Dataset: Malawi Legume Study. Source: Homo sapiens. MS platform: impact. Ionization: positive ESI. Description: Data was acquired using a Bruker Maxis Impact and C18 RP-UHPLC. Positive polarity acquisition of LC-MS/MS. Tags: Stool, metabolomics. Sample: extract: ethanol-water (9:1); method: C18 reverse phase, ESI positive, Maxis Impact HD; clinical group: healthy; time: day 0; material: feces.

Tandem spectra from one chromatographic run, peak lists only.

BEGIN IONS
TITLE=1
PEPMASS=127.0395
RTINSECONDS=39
127.040 100
84.960 86
102.970 22
98.984 13
120.982 13
98.058 5
86.965 3
85.960 3
END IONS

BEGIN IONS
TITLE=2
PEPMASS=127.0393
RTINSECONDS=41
127.038 100
84.959 63
120.983 14
88.018 9
END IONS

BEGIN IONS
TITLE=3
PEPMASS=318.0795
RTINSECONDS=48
295.064 100
290.060 68
272.048 58
313.073 54
254.044 34
293.025 28
149.060 26
318.082 21
311.032 21
135.936 20
273.044 17
186.019 16
277.151 16
214.193 16
171.038 16
170.028 15
109.093 13
171.959 13
END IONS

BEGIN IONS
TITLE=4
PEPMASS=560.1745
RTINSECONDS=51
202.051 100
220.064 36
381.112 30
122.095 17
222.060 5
203.051 4
204.049 4
301.157 4
83.083 4
346.066 4
140.106 4
135.937 3
514.060 3
254.956 3
416.283 3
119.971 3
197.097 3
287.919 3
END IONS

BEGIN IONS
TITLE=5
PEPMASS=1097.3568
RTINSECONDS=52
202.052 100
381.113 97
560.173 91
739.233 24
561.174 12
382.112 11
562.170 10
122.094 9
383.112 8
203.054 8
220.062 8
740.246 6
301.158 4
204.047 4
221.059 3
381.049 3
741.218 3
197.097 2
END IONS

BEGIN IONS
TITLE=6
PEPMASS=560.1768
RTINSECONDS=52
202.052 100
122.096 46
220.062 41
381.113 24
203.055 14
433.100 5
204.042 5
381.067 5
382.122 5
512.075 5
254.963 5
389.110 4
511.711 4
233.966 4
119.972 4
342.094 4
414.069 4
83.087 3
END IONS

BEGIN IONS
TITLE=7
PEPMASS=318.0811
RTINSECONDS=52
272.048 100
295.063 76
290.060 51
254.039 31
313.076 25
311.038 20
172.043 15
236.030 14
153.952 14
171.953 12
170.024 11
293.034 11
273.049 10
173.989 10
154.037 8
195.060 8
274.061 8
137.936 7
END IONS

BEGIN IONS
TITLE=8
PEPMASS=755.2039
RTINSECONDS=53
594.149 100
268.942 62
100.113 48
596.146 35
433.100 33
351.022 32
595.145 25
434.112 19
170.977 19
286.958 15
576.144 13
83.084 12
333.006 11
250.932 11
582.944 11
578.147 10
432.102 9
577.133 9
END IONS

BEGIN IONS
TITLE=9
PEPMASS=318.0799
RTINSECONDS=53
272.049 100
295.066 87
290.057 58
311.042 27
254.036 24
153.948 22
188.035 21
293.028 20
236.028 19
313.082 19
172.044 16
189.976 12
154.030 12
277.049 12
273.051 12
117.929 10
171.962 9
313.033 9
END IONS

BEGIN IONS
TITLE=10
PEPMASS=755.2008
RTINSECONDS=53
594.146 100
170.976 40
433.099 25
351.016 24
596.149 24
576.131 22
270.948 22
268.945 22
512.074 18
153.947 15
218.021 14
252.930 11
224.038 11
250.928 11
470.907 11
585.141 10
594.024 10
605.032 10
END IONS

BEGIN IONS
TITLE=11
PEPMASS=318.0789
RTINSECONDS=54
272.049 100
295.062 88
290.058 63
254.040 32
311.036 23
313.071 19
135.938 17
154.025 17
150.064 16
217.047 15
291.061 14
259.048 13
293.024 13
221.143 10
296.058 10
181.110 9
218.008 9
213.061 9
END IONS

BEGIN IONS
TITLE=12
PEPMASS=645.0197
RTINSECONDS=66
528.961 100
385.024 95
603.347 85
163.033 74
572.860 67
247.086 64
579.262 64
315.952 59
397.840 56
401.301 56
560.007 56
231.027 54
289.106 54
373.013 54
378.987 54
515.306 54
524.448 54
531.061 54
END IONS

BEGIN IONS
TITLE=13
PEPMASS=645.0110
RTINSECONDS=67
426.932 100
474.034 97
466.077 94
480.978 94
239.062 89
395.970 83
228.021 81
590.137 78
391.107 75
420.022 75
273.191 69
336.856 69
589.045 69
338.190 67
362.029 67
415.293 67
423.515 67
511.475 67
END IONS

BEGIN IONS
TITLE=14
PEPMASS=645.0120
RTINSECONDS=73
435.942 100
477.422 97
493.361 80
155.032 75
309.029 75
253.989 70
464.011 70
591.419 70
645.019 65
339.219 62
582.128 62
460.512 60
564.495 60
591.546 60
149.061 58
363.883 58
423.122 58
433.317 58
END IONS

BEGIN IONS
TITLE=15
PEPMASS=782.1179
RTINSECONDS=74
144.081 100
161.107 58
622.034 33
145.088 15
545.698 13
156.098 10
667.325 10
432.475 8
606.195 8
661.131 8
162.112 8
229.090 8
610.813 7
622.077 7
684.358 7
640.823 7
538.853 7
437.028 6
END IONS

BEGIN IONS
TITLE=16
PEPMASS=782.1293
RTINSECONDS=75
144.082 100
161.109 80
622.021 20
688.694 14
641.989 9
596.502 9
666.393 9
510.806 9
494.914 8
315.890 8
294.936 8
359.190 8
307.016 7
462.780 7
528.005 6
640.052 6
610.537 6
705.463 6
END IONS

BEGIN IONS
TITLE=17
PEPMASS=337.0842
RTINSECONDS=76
335.205 100
243.126 97
281.015 97
237.007 94
201.996 83
219.013 83
217.030 81
235.074 81
313.206 81
163.005 78
240.021 78
250.936 72
294.145 72
206.091 64
312.896 64
332.213 64
331.138 61
335.123 61
END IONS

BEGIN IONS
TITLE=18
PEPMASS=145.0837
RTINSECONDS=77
145.081 100
84.962 70
124.977 42
115.040 41
128.025 41
102.971 39
81.033 38
117.068 38
125.989 35
115.058 32
127.059 30
118.061 27
END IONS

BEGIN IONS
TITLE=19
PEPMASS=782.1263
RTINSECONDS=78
161.107 100
144.080 84
115.096 11
324.891 11
655.068 11
540.476 11
619.824 11
475.999 10
650.710 10
680.282 9
709.268 9
631.948 9
145.075 8
505.139 8
630.113 8
527.768 8
614.731 8
648.333 8
END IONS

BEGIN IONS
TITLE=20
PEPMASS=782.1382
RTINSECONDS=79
144.082 100
161.111 59
622.024 23
162.110 20
618.311 16
511.578 15
144.029 14
501.243 13
540.002 12
705.435 11
559.202 11
458.547 10
190.981 10
606.485 10
641.287 10
406.026 8
484.355 8
507.784 8
END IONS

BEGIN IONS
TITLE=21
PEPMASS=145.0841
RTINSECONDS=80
122.019 100
84.959 72
143.074 58
145.084 53
122.843 37
131.033 36
102.972 35
129.040 33
110.014 30
117.000 30
98.975 23
120.984 20
134.948 19
END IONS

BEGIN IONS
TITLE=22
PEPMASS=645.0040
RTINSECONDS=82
416.445 100
390.957 98
529.578 85
588.106 80
501.365 72
521.684 72
518.506 67
271.052 65
351.196 65
413.837 63
540.050 63
399.096 61
411.035 59
431.083 59
555.368 54
570.551 54
238.959 52
281.945 52
END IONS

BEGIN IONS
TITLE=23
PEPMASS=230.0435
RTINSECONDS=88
230.042 100
205.951 12
221.015 11
144.092 9
203.028 9
158.060 9
84.960 8
170.048 8
202.123 8
135.946 8
206.929 8
86.101 7
162.909 7
219.021 7
218.007 6
226.959 6
88.955 6
119.045 6
END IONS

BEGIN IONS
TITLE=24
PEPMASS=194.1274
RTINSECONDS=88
135.046 100
181.040 36
131.964 32
161.012 32
174.035 31
190.029 31
147.015 30
147.062 30
102.963 28
136.945 27
170.036 25
133.051 23
142.982 23
133.974 19
116.050 17
140.987 17
END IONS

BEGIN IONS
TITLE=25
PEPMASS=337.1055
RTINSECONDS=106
337.108 100
283.105 11
156.003 11
313.028 10
307.112 9
179.111 9
120.080 8
240.980 8
284.307 8
335.184 8
232.932 7
272.121 7
289.016 7
312.021 7
315.092 6
317.056 6
121.083 6
299.918 6
END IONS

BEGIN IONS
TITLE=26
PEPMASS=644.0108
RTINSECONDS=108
644.011 100
133.055 14
520.938 13
503.061 11
514.991 11
607.564 11
583.424 11
458.067 11
371.936 10
404.971 10
595.036 10
497.064 10
453.988 9
373.104 8
498.947 8
602.971 8
406.089 8
482.752 8
END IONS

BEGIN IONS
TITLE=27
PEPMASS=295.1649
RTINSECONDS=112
295.168 100
136.079 21
273.002 8
183.139 7
194.117 7
255.970 7
248.079 6
270.926 6
210.895 6
219.017 6
252.064 6
263.186 6
266.830 6
273.074 6
195.112 5
290.102 5
163.025 5
164.979 5
END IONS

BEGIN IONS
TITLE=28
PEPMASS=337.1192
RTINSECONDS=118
331.215 100
330.927 61
120.080 59
276.093 56
229.067 53
206.120 52
297.168 50
140.987 47
146.064 44
175.093 44
313.915 44
285.125 41
229.987 39
262.930 39
320.197 39
277.181 37
226.024 36
202.137 34
END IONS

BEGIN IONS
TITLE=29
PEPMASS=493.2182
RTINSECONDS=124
250.131 100
249.123 40
115.088 38
493.223 34
251.133 28
123.047 22
98.060 17
463.040 17
199.059 14
369.018 13
433.205 12
358.340 12
401.141 12
451.499 12
177.021 12
351.733 12
207.079 11
385.188 11
END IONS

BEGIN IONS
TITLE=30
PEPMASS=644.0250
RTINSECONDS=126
447.386 100
641.530 100
384.425 95
390.088 93
378.027 85
278.007 78
327.047 78
416.391 75
536.096 73
586.019 67
323.085 63
345.103 63
454.006 63
490.255 63
497.289 63
505.806 63
562.600 63
471.355 60
END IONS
